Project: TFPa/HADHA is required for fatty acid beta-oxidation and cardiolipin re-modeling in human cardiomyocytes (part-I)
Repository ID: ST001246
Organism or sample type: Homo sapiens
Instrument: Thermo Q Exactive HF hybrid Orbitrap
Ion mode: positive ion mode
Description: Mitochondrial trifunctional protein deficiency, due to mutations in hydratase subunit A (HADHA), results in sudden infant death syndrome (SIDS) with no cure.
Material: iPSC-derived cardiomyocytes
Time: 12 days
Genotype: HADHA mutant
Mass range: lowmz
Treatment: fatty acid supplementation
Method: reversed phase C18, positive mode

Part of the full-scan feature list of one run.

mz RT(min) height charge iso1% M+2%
258.1097 0.37 3.6e8 1 9 -
132.0766 0.37 3.2e7 - - -
137.0457 0.37 1.8e7 1 5 -
203.0525 0.37 1.4e7 - - -
130.0497 0.37 1.3e7 - - -
365.1048 0.37 4.0e6 - - -
205.0681 0.37 3.5e6 - - -
159.0275 0.38 3.6e6 1 4 -
280.0918 0.38 7.2e7 1 9 1
296.0658 0.38 3.6e7 1 10 6
348.0792 0.38 1.2e7 - - -
301.1407 0.38 3.7e6 - - -
162.1123 0.39 2.3e8 1 7 1
204.1229 0.39 1.3e8 1 9 1
137.0709 0.39 1.5e7 1 7 -
226.9513 0.39 1.3e7 - - -
184.0943 0.39 1.0e7 1 8 -
229.1545 0.39 8.0e6 1 13 -
216.9225 0.39 4.9e6 - - -
200.0683 0.39 4.7e6 1 7 6
242.9253 0.39 4.6e6 - - -
218.1385 0.40 1.8e7 1 11 -
214.1411 0.40 4.6e6 1 9 -
265.1116 0.40 3.7e6 1 11 -
192.1594 0.40 5.4e7 1 10 -
246.1699 0.40 1.4e7 1 15 -
132.1018 0.40 3.7e6 1 7 -
166.0862 0.40 3.4e6 1 8 -
170.0811 0.41 2.6e7 1 9 -
123.0552 0.41 4.4e6 - - -
148.0603 0.41 4.3e6 - - -
337.1046 0.44 2.3e7 1 17 6
299.1488 0.44 6.8e6 1 16 -
321.1307 0.45 1.2e7 1 17 2
344.2066 0.45 7.7e6 1 19 -
619.2722 0.45 3.9e6 1 32 -
175.1189 0.46 5.0e6 - - -
244.1906 0.49 9.3e6 1 14 -
207.1590 0.49 8.9e6 1 11 -
226.1800 0.49 7.8e6 1 15 -
289.2483 0.49 3.4e6 1 15 -
476.2640 0.50 1.3e7 1 30 5
469.1621 0.50 1.0e7 1 28 9
448.2327 0.50 8.5e6 1 29 5
453.1881 0.50 3.9e6 1 27 6
171.1491 0.51 9.9e6 1 10 -
360.2743 0.53 4.2e6 1 21 -
187.1262 0.55 1.8e7 1 10 5
203.1211 0.55 4.5e6 - - -
460.2688 0.61 5.5e7 1 29 5
415.2110 0.61 4.2e7 1 27 5
432.2376 0.61 1.9e7 1 27 4
437.1930 0.61 5.6e6 1 26 -
502.3158 0.61 4.0e6 1 36 7
186.0580 0.63 6.1e6 - - -
368.2792 0.64 4.8e6 1 22 -
460.2687 0.66 4.6e8 1 30 5
502.3155 0.66 7.5e7 1 32 6
516.3315 0.66 2.2e7 1 33 6
453.1666 0.66 1.9e7 1 30 -
459.2481 0.66 1.9e7 - - -
344.2786 0.66 9.1e6 - - -
483.2488 0.66 5.3e6 1 24 -
432.2376 0.67 2.8e9 1 27 4
415.2109 0.67 2.2e9 1 26 4
846.4415 0.67 2.6e8 1 56 17
281.1380 0.67 8.9e7 1 14 1
437.1924 0.67 8.4e7 1 26 4
851.3969 0.67 6.5e7 1 62 18
135.0802 0.67 2.1e7 1 11 -
397.2009 0.67 1.4e7 1 28 -
295.1174 0.67 1.4e7 1 7 -
488.2996 0.67 9.2e6 1 37 -
562.2642 0.67 3.8e6 - - -
388.3050 0.67 9.7e6 - - -
867.3701 0.67 4.7e6 1 53 -
341.2797 0.70 2.4e7 1 20 -
394.2949 0.73 6.9e6 1 25 -
438.3209 0.73 4.2e6 - - -
370.2948 0.74 2.8e7 1 22 3
414.3211 0.74 1.1e7 1 26 -
474.2846 0.74 1.1e7 1 30 6
446.2533 0.74 7.6e6 1 30 5
429.2268 0.74 5.4e6 1 24 -
372.3105 0.95 2.2e7 1 23 3
286.2738 0.95 1.5e7 1 19 2
308.2557 0.95 4.6e6 1 19 1
268.2633 0.95 4.4e6 1 17 1
416.3367 0.98 1.5e7 1 26 4
267.1855 0.98 1.3e7 1 16 -
422.3262 0.99 5.3e6 1 28 4
149.0233 1.03 4.2e6 - - -
398.3263 1.09 2.4e7 1 26 3
442.3525 1.11 1.4e7 1 27 4
269.2011 1.12 1.4e7 1 19 2
149.0233 1.15 3.3e6 - - -
300.2895 1.17 1.4e7 1 19 2
322.2715 1.17 3.7e6 1 22 2
448.3419 1.19 1.7e7 1 29 5
149.0233 1.20 3.4e6 - - -
